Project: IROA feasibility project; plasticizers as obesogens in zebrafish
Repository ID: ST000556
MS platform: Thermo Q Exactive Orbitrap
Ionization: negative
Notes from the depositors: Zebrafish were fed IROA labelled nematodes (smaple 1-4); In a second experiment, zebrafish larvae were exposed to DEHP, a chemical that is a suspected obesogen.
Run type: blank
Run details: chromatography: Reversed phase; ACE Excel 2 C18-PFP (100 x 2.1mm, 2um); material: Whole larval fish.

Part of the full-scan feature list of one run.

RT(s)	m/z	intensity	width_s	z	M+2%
41	512.663	1.5e6	2	-	-
41	450.707	1.1e6	2	-	-
41	456.701	1.0e6	2	-	-
41	657.556	4.5e5	2	-	-
41	659.556	3.4e5	2	-	-
41	632.571	3.4e5	2	-	-
41	458.698	3.3e5	2	-	-
41	696.568	3.3e5	2	-	-
41	711.502	2.6e5	2	-	-
41	598.600	2.3e5	2	-	-
41	394.747	1.6e6	2	-	-
41	396.744	1.3e6	2	-	-
41	510.666	1.3e6	2	1	-
41	514.656	9.4e5	2	-	-
41	628.578	9.4e5	2	1	80
41	804.450	9.0e5	2	1	84
41	392.750	8.4e5	2	-	-
41	802.456	7.6e5	2	-	-
41	574.612	7.0e5	2	-	-
41	398.742	5.7e5	2	-	-
41	654.541	5.5e5	2	-	-
41	808.441	4.2e5	2	-	-
41	799.434	3.8e5	2	-	-
41	684.535	3.2e5	2	-	-
41	712.502	3.1e5	2	-	-
41	801.436	2.9e5	2	-	-
41	713.494	2.4e5	2	-	-
41	918.361	2.4e5	1	-	-
41	717.516	2.3e5	2	-	-
41	452.706	2.2e6	2	-	-
41	454.704	2.0e6	2	-	-
41	570.619	2.0e6	2	1	71
41	568.621	1.5e6	2	1	-
41	686.539	8.0e5	2	1	85
41	653.543	7.3e5	2	-	-
41	625.560	5.7e5	2	-	-
41	626.581	5.1e5	2	-	-
41	655.540	5.0e5	2	-	-
41	741.480	4.2e5	1	-	-
41	508.671	4.0e5	2	-	-
41	690.531	4.0e5	2	-	-
41	658.555	3.8e5	2	-	-
41	744.493	3.7e5	2	1	-
41	599.600	3.4e5	2	-	-
41	516.653	3.4e5	2	-	-
41	742.476	3.3e5	2	-	-
41	827.412	2.9e5	1	1	-
41	828.419	2.7e5	2	-	-
41	864.409	2.5e5	2	1	-
41	597.581	2.4e5	2	-	-
41	601.591	2.4e5	2	1	-
41	660.551	2.4e5	2	-	-
41	623.567	5.7e5	2	-	-
41	624.562	5.6e5	2	-	-
41	593.586	4.0e5	2	-	-
41	743.480	3.6e5	2	-	-
41	565.605	2.5e5	2	-	-
41	710.498	2.3e5	2	-	-
41	922.371	2.2e5	1	-	-
41	94.924	4.3e7	3	-	-
41	652.546	5.7e5	2	-	-
41	594.585	4.8e5	3	-	-
41	507.648	4.1e5	2	-	-
41	681.522	4.1e5	2	-	-
41	685.519	2.7e5	1	-	-
41	830.411	2.6e5	2	1	-
41	862.416	2.4e5	2	-	-
41	803.442	2.0e5	2	-	-
42	92.928	6.3e7	3	-	-
42	96.922	7.1e6	3	-	-
42	683.519	5.9e5	2	-	-
42	595.586	5.5e5	2	-	-
42	596.579	4.1e5	2	-	-
42	708.486	5.8e5	2	-	-
42	916.344	3.6e5	2	-	-
42	770.456	2.7e5	2	-	-
42	771.456	2.6e5	2	1	-
42	268.800	3.4e7	3	-	-
42	798.419	1.8e6	2	-	-
42	736.467	1.3e6	2	1	77
42	503.630	1.1e6	2	-	-
42	646.530	1.1e6	2	-	-
42	800.410	9.1e5	1	-	-
42	764.443	7.1e5	1	-	-
42	910.336	7.1e5	1	1	-
42	707.486	6.5e5	1	-	-
42	970.301	6.4e5	2	-	-
42	156.877	6.3e5	3	-	-
42	705.488	4.7e5	2	-	-
42	450.666	4.5e5	2	-	-
42	882.355	3.8e5	1	-	-
42	732.466	3.5e5	2	-	-
42	971.290	3.1e5	1	-	-
42	788.428	2.9e5	2	-	-
42	909.345	2.6e5	1	-	-
42	820.403	2.0e5	1	-	-
42	270.798	2.1e7	3	-	-
42	266.803	2.1e7	3	-	-
42	560.591	6.3e6	2	-	-
42	154.881	5.6e6	3	-	-
